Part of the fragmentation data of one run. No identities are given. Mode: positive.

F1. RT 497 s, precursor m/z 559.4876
Major, 10-100% at m/z 69.0705 81.0704 93.0702 95.0859 105.0701 107.0858 109.1014 119.0856 121.1013 123.1170 133.1012 135.1168 145.1012 147.1169 149.1325 159.1168 161.1324 175.1479.

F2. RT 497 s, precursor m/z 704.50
Major, 10-100% at m/z 704.4994.
Minor, 0-10% at m/z 89.0603 164.0934 419.2249 420.2298.

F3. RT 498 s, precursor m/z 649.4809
Major, 10-100% at m/z 161.0574 177.0887 193.0837 245.1513 259.1676 313.2130 413.2644 617.4517 649.4729.
Minor, 0-10% at m/z 108.0553 160.0860 193.1205 219.1345 243.1359 327.2280 343.2221 481.3251 531.3765.

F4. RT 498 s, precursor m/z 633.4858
Major, 10-100% at m/z 108.0553 177.0888 245.1514 259.1669 313.2138 381.2753 449.3372 465.3330 601.4581 633.4831.
Minor, 0-10% at m/z 106.0392 160.0858 176.1180 193.1205 327.2289 345.2380 466.3349 533.3964.

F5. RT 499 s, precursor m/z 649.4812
Major, 10-100% at m/z 80.0237 93.0316 108.0550 125.0577 161.0575 177.0888 178.0920 193.0837 245.1512 246.1545 259.1666 260.1704 277.1772 313.2140 343.2238 618.4547 649.4724.
Minor, 0-10% at m/z 81.0704.

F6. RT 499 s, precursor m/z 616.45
Major, 10-100% at m/z 616.4478.
Minor, 0-10% at m/z 331.1732 332.1773.

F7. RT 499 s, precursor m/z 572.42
Major, 10-100% at m/z 572.4214.
Minor, 0-10% at m/z 81.0704 95.0861 287.1464.

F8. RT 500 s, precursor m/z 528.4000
Major, 10-100% at m/z 528.3950.
Minor, 0-10% at m/z 243.1202.

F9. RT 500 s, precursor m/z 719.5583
Major, 10-100% at m/z 63.9491 108.0552 193.1197 194.1278 313.2126 331.2242 381.2766 399.2837 687.5321 719.5591.
Minor, 0-10% at m/z 176.1171 245.1515 330.2152 332.2273 382.2808 387.2882 619.4658 701.5403.

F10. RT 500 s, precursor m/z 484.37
Major, 10-100% at m/z 484.3691.
Minor, 0-10% at m/z 63.8908 199.0942.

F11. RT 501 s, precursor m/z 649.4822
Major, 10-100% at m/z 177.0889 245.1509 413.2657 617.4580 649.4728.
Minor, 0-10% at m/z 63.9653 125.0568 151.0735 191.1053 229.1197 238.8337 256.0005 267.9401 601.6405 603.0193 605.8244.

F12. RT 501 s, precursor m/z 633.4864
Major, 10-100% at m/z 177.0881 245.1517 259.1666 313.2125 381.2789 601.4595 633.4777.
Minor, 0-10% at m/z 108.0547 175.1092 243.1732 285.1842 327.2278 397.2690 481.3629 517.4006 547.4134 602.4653 615.4749.

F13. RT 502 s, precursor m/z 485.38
Major, 10-100% at m/z 485.3798.
Minor, 0-10% at m/z 81.0704 89.0602 95.0861 107.0860 119.0856 453.2963.

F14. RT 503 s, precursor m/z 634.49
Major, 10-100% at m/z 108.0548 177.0891 245.1513 313.2150 397.2709 533.3967 534.3976 601.4595 602.4581 634.4885.
Minor, 0-10% at m/z 93.0314 161.0931 175.1092 259.1679 314.2160 381.2775 398.2746 615.4753.

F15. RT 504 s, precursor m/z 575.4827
Major, 10-100% at m/z 69.0706 81.0704 93.0703 95.0859 105.0703 107.0859 109.1015 119.0858 121.1014 123.1172 133.1013 135.1169 145.1012 147.1170 149.1326 159.1170 161.1326 173.1328.

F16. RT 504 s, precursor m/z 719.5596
Major, 10-100% at m/z 63.8869 63.8906 193.1195 194.1286 245.1506 263.1616 551.4072 619.4690 687.5246 719.5556.
Minor, 0-10% at m/z 261.1839 313.2164 345.2413 467.3492 481.3693 535.4150 620.4762 701.5527.

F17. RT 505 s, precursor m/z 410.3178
Major, 10-100% at m/z 69.0706 81.0705 93.0704 95.0860 107.0859 109.1016 121.1015 135.1171 150.0676 151.0755 189.0912 191.1069 203.1069.
Minor, 0-10% at m/z 123.1171 152.0827 165.0914 206.1295 217.1226.

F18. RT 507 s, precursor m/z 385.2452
Major, 10-100% at m/z 102.0124 160.9949 273.1200 385.2455.
Minor, 0-10% at m/z 57.0706 71.0861 118.9734 274.1226.

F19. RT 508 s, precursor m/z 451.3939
Major, 10-100% at m/z 69.0706 81.0705 93.0704 95.0860 105.0702 107.0859 109.1016 119.0859 121.1014 123.1171 133.1013 135.1170 147.1170 149.1327 159.1169 161.1326 163.1482 173.1326.

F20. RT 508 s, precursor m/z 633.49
Major, 10-100% at m/z 93.0316 108.0551 160.0859 175.1099 177.0892 190.1335 245.1516 259.1675 327.2300 381.2762 449.3381 465.3334 533.3951 547.4130 601.4644.
Minor, 0-10% at m/z 176.1173 345.2437 466.3360.

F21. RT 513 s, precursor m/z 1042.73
Major, 10-100% at m/z 1041.7272 1042.7299.

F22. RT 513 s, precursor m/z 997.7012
Major, 10-100% at m/z 997.7014.

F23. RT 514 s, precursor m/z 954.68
Major, 10-100% at m/z 953.6763 954.6794.

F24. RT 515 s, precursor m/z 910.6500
Major, 10-100% at m/z 909.6508 910.6537.

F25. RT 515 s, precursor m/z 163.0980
Major, 10-100% at m/z 54.0347 81.0455 95.0610 122.0718 136.0873 163.0982.
Minor, 0-10% at m/z 82.0533 93.0705 97.0767 107.0861 113.9643 121.0641 121.0767 123.0807 140.0822 146.0716.

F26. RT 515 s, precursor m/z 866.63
Major, 10-100% at m/z 865.6231 866.6265.

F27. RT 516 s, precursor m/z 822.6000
Major, 10-100% at m/z 821.5963 822.5996.

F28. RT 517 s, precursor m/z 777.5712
Major, 10-100% at m/z 777.5707.
Minor, 0-10% at m/z 85.0768 107.0858 151.0758.

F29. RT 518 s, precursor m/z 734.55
Major, 10-100% at m/z 733.5428 734.5460.

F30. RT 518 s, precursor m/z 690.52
Major, 10-100% at m/z 690.5206.
Minor, 0-10% at m/z 217.1193.

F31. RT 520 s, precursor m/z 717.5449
Major, 10-100% at m/z 108.0550 160.0861 245.1515 313.2154 327.2308 549.3907 617.4509 685.5138 717.5457.
Minor, 0-10% at m/z 80.0236 81.0708 125.0576 177.0890 259.1672 329.2085 343.2257 381.2749 449.3383.

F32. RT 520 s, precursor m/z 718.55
Major, 10-100% at m/z 63.9006 63.9043 125.0573 245.1515 246.1557 313.2144 327.2290 549.3889 685.5170 686.5176 718.5500.
Minor, 0-10% at m/z 80.0240 108.0553 175.1096 259.1674 449.3412 479.3570 617.4530.

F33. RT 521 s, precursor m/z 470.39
Major, 10-100% at m/z 470.3899.
Minor, 0-10% at m/z 64.0814.

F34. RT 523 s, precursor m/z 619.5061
Major, 10-100% at m/z 81.0704 109.1009 619.5151.
Minor, 0-10% at m/z 76.0413 159.1174 194.1278 460.9431.

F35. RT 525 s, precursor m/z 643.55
Major, 10-100% at m/z 69.0711 81.0711 93.0711 95.0867 105.0711 107.0867 109.1024 119.0867 121.1024 123.1179 133.1023 135.1180 145.1024 147.1181 149.1338 159.1183 161.1339 173.1338.

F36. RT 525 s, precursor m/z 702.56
Major, 10-100% at m/z 57.0710 63.9338 63.9375 71.0868 81.0711 85.1025 89.0610 108.0558 133.0872 175.1110 245.1535 313.2155 327.2319 702.5571.
Minor, 0-10% at m/z 90.0643 246.1571 533.3997 534.4032.

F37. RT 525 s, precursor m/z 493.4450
Major, 10-100% at m/z 69.0712 81.0712 83.0868 93.0711 95.0868 105.0712 107.0868 109.1024 119.0868 121.1025 123.1180 133.1025 135.1181 147.1181 149.1338 161.1340 163.1495 189.1653.

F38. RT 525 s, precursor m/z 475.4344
Major, 10-100% at m/z 69.0711 81.0711 93.0711 95.0868 105.0712 107.0868 109.1025 119.0868 121.1024 123.1181 133.1023 135.1181 147.1181 149.1338 159.1182 161.1339 163.1497 175.1499.

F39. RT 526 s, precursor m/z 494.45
Major, 10-100% at m/z 69.0709 81.0709 83.0866 93.0709 95.0866 105.0709 107.0866 109.1022 119.0865 121.1022 123.1177 133.1022 135.1178 147.1177 149.1335 159.1179 161.1335 163.1492.

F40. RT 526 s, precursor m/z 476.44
Major, 10-100% at m/z 69.0709 81.0709 93.0709 95.0865 105.0709 107.0866 109.1022 119.0865 121.1021 123.1178 133.1021 135.1178 147.1178 149.1334 159.1177 161.1335 163.1491 175.1491.

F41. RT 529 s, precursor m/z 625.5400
Major, 10-100% at m/z 69.0705 81.0704 93.0702 95.0859 105.0702 107.0858 109.1013 119.0856 121.1013 123.1170 133.1012 135.1168 145.1012 147.1168 149.1324 159.1166 161.1322 173.1322.

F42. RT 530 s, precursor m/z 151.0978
Major, 10-100% at m/z 68.0501 69.0453 109.0764 110.0716 111.0794 124.0871 134.0713 151.0976.
Minor, 0-10% at m/z 67.0297 68.0332 82.0657 83.0608 84.0561 93.0450 95.0607 97.0765 122.0714 135.0916.

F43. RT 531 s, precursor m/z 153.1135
Major, 10-100% at m/z 70.0658 85.0765 95.0608 109.0764 110.0717 111.0802 111.0919 112.0873 136.0870 153.1134.
Minor, 0-10% at m/z 59.0611 68.0501 71.0610 83.0609 97.0765 122.0714 126.1026 135.0916.

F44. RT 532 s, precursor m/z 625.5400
Major, 10-100% at m/z 69.0704 81.0704 93.0703 95.0859 105.0702 107.0858 109.1014 119.0857 121.1013 123.1170 133.1011 135.1167 145.1011 147.1167 149.1325 159.1168 161.1325 173.1325.

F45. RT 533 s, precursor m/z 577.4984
Major, 10-100% at m/z 67.0549 69.0705 81.0704 93.0702 95.0860 105.0700 107.0859 109.1014 119.0857 121.1015 123.1171 133.1010 135.1172 147.1169 149.1327 159.1169 161.1324 163.1487.

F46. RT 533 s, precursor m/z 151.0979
Major, 10-100% at m/z 68.0502 69.0454 83.0610 109.0766 110.0717 111.0796 124.0872 134.0714 151.0978.
Minor, 0-10% at m/z 67.0298 81.0454 82.0657 84.0563 95.0610 97.0766 122.0715 123.0919 135.0917.

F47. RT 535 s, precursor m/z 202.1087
Major, 10-100% at m/z 120.0558 161.0821 202.1088.
Minor, 0-10% at m/z 79.0296 93.0451 121.0640 134.0713 145.1014 147.1169 159.1168 162.0881 175.0976 179.0925.

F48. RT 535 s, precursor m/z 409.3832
Major, 10-100% at m/z 69.0705 81.0704 93.0704 95.0860 107.0859 109.1015 119.0857 121.1014 123.1170 135.1169 137.1326 147.1168 149.1326 161.1324 163.1482 189.1637 203.1794 409.3847.

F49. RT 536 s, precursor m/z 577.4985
Major, 10-100% at m/z 69.0705 81.0704 93.0702 95.0859 105.0701 107.0858 109.1015 119.0856 121.1014 123.1169 133.1013 135.1170 147.1169 149.1325 159.1170 161.1324 163.1482 175.1482.

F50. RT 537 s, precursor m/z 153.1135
Major, 10-100% at m/z 68.0501 70.0658 85.0766 95.0608 109.0763 110.0716 111.0802 111.0919 112.0873 136.0869 153.1133.
Minor, 0-10% at m/z 58.0658 59.0611 71.0610 83.0608 97.0765 135.0913 137.1070.

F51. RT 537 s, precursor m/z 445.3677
Major, 10-100% at m/z 55.0550 57.0706 69.0705 71.0861 81.0703 83.0860 93.0703 95.0859 97.1015 107.0857 109.1014 111.1170 121.1015 139.0753 149.1323 151.0753 165.0545 165.0911.

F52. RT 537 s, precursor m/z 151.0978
Major, 10-100% at m/z 68.0501 69.0453 83.0608 109.0764 110.0716 111.0794 124.0871 134.0712 151.0976.
Minor, 0-10% at m/z 67.0297 68.0331 82.0657 84.0560 93.0451 95.0607 97.0764 122.0714 135.0917.

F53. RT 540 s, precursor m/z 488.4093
Major, 10-100% at m/z 57.0706 71.0861 165.0910 177.0909.
Minor, 0-10% at m/z 60.0451 69.0705 81.0704 85.1017 149.0960 166.0943 179.1064 191.1065 205.1225.

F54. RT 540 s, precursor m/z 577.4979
Major, 10-100% at m/z 69.0705 81.0704 93.0703 95.0859 105.0701 107.0858 109.1015 119.0857 121.1012 123.1169 133.1010 135.1168 147.1168 149.1323 159.1167 161.1326 163.1485 175.1481.

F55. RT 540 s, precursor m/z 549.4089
Major, 10-100% at m/z 81.0704 93.0703 95.0859 105.0701 107.0858 109.1015 119.0857 121.1013 131.0855 133.1012 143.0854 145.1012 147.1168 157.1011 159.1168 171.1168 173.1325 311.2938.

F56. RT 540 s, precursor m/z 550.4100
Major, 10-100% at m/z 81.0704 93.0703 95.0859 105.0702 107.0858 109.1015 119.0857 121.1014 131.0856 133.1012 143.0857 145.1012 147.1167 157.1012 159.1168 171.1166 173.1324 311.2945.

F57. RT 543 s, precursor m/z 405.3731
Major, 10-100% at m/z 57.0706 69.0705 71.0861 83.0861 85.1016 97.1016 125.0599 139.0754 151.1118 153.0913 167.1065 181.1224 195.1382 209.1536 223.1694 237.1856 279.2317 405.3731.

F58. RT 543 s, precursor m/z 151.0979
Major, 10-100% at m/z 68.0501 69.0453 83.0609 109.0765 110.0716 111.0794 124.0871 134.0714 151.0977.
Minor, 0-10% at m/z 56.0502 67.0297 82.0656 84.0561 95.0608 97.0764 122.0717 123.0918 135.0916.

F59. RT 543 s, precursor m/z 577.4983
Major, 10-100% at m/z 67.0549 69.0704 81.0704 93.0703 95.0860 105.0703 107.0858 109.1015 119.0858 121.1014 123.1172 133.1013 135.1170 147.1169 149.1324 159.1165 161.1326 163.1481.

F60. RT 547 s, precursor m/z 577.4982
Major, 10-100% at m/z 69.0705 81.0704 93.0703 95.0859 105.0703 107.0859 109.1015 119.0857 121.1014 123.1169 133.1012 135.1169 145.1015 147.1168 149.1327 159.1169 161.1325 175.1485.

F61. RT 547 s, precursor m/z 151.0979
Major, 10-100% at m/z 68.0501 69.0453 109.0765 110.0716 111.0794 124.0871 134.0713 151.0977.
Minor, 0-10% at m/z 67.0297 68.0331 82.0656 83.0609 84.0561 95.0608 97.0765 122.0715 123.0918 135.0917.

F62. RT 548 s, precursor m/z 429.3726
Major, 10-100% at m/z 57.0706 71.0861 149.0960 163.1117 165.0909 177.0908 191.1065 205.1223.
Minor, 0-10% at m/z 69.0704 81.0704 83.0860 85.1016 95.0859 109.1015 137.0961 166.0941 175.1117 219.1377.

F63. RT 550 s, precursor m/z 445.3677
Major, 10-100% at m/z 55.0550 57.0706 69.0705 71.0861 81.0704 83.0860 85.1017 95.0860 97.1016 139.0753 151.0754 165.0910 177.0909 189.0910 191.1067 203.1067 205.1221 217.1223.

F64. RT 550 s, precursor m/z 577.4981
Major, 10-100% at m/z 69.0704 81.0705 93.0704 95.0860 105.0703 107.0859 109.1014 119.0857 121.1013 123.1171 133.1015 135.1167 147.1168 149.1324 159.1168 161.1330 173.1324 175.1479.

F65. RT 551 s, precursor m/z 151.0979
Major, 10-100% at m/z 68.0501 69.0454 83.0609 109.0764 110.0716 111.0794 124.0871 134.0714 151.0977.
Minor, 0-10% at m/z 67.0297 68.0331 82.0657 84.0561 95.0607 97.0765 122.0714 123.0919 135.0917.

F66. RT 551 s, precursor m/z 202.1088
Major, 10-100% at m/z 120.0558 161.0822 202.1089.
Minor, 0-10% at m/z 64.0771 68.0500 79.0296 93.0451 119.0605 121.0640 134.0716 162.0877 175.0979 179.0927.

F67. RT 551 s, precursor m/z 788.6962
Major, 10-100% at m/z 89.0602 311.2943 312.2976.
Minor, 0-10% at m/z 57.0706 71.0861 85.1016 133.0860.

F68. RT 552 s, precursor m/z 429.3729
Major, 10-100% at m/z 57.0706 71.0861 149.0960 163.1117 165.0910 177.0909 191.1067 205.1221.
Minor, 0-10% at m/z 64.0342 69.0705 81.0704 83.0861 85.1016 95.0860 109.1015 166.0941 175.1119 219.1380.

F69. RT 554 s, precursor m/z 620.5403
Major, 10-100% at m/z 69.0704 79.0546 81.0704 91.0545 93.0703 95.0857 105.0699 107.0857 109.1014 110.0967 119.0856 121.1010 123.1168 133.1009 135.1167 147.1168 149.1324 159.1168.

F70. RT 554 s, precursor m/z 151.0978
Major, 10-100% at m/z 68.0501 69.0453 109.0764 110.0716 111.0794 124.0871 134.0712 151.0976.
Minor, 0-10% at m/z 67.0297 82.0656 83.0609 84.0561 95.0608 97.0764 107.0606 122.0715 123.0918 135.0917.

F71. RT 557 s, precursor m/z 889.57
Major, 10-100% at m/z 485.2331 486.2390 503.2430 504.2475 515.2432 516.2466 522.2623 531.2389 532.2419 533.2456 549.2481 550.2524 559.2335 560.2370 561.2400 591.2598 592.2629 610.2739.

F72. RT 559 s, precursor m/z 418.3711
Major, 10-100% at m/z 150.0676 151.0753 152.0787 191.1067 192.1100.
Minor, 0-10% at m/z 57.0706 69.0705 71.0862 122.0728 153.0811 164.0822 177.0911 178.0944 193.1121 418.3717.

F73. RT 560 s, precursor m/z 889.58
Major, 10-100% at m/z 485.2332 486.2387 503.2439 504.2478 515.2430 516.2473 522.2607 531.2394 532.2424 533.2457 549.2472 550.2532 559.2338 560.2369 561.2404 591.2597 592.2635 610.2735.

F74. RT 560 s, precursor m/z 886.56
Major, 10-100% at m/z 475.2106 485.2338 503.2444 515.2443 521.2598 531.2394 549.2499 559.2340 591.2601 609.2706.
Minor, 0-10% at m/z 459.2166 477.2256 486.2038 513.2287 541.2235 547.2332 548.2408 550.2576.

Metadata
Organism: Euphorbiaceae
MS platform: Q-Exactive Plus
Preparation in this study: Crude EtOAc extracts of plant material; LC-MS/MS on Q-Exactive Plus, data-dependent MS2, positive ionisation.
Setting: New Caledonia
Material: plant crude extract
Method: Q-Exactive Plus, ddMS2, positive mode
Extract: ethyl acetate
Project: New Caledonian Euphorbiaceae part2
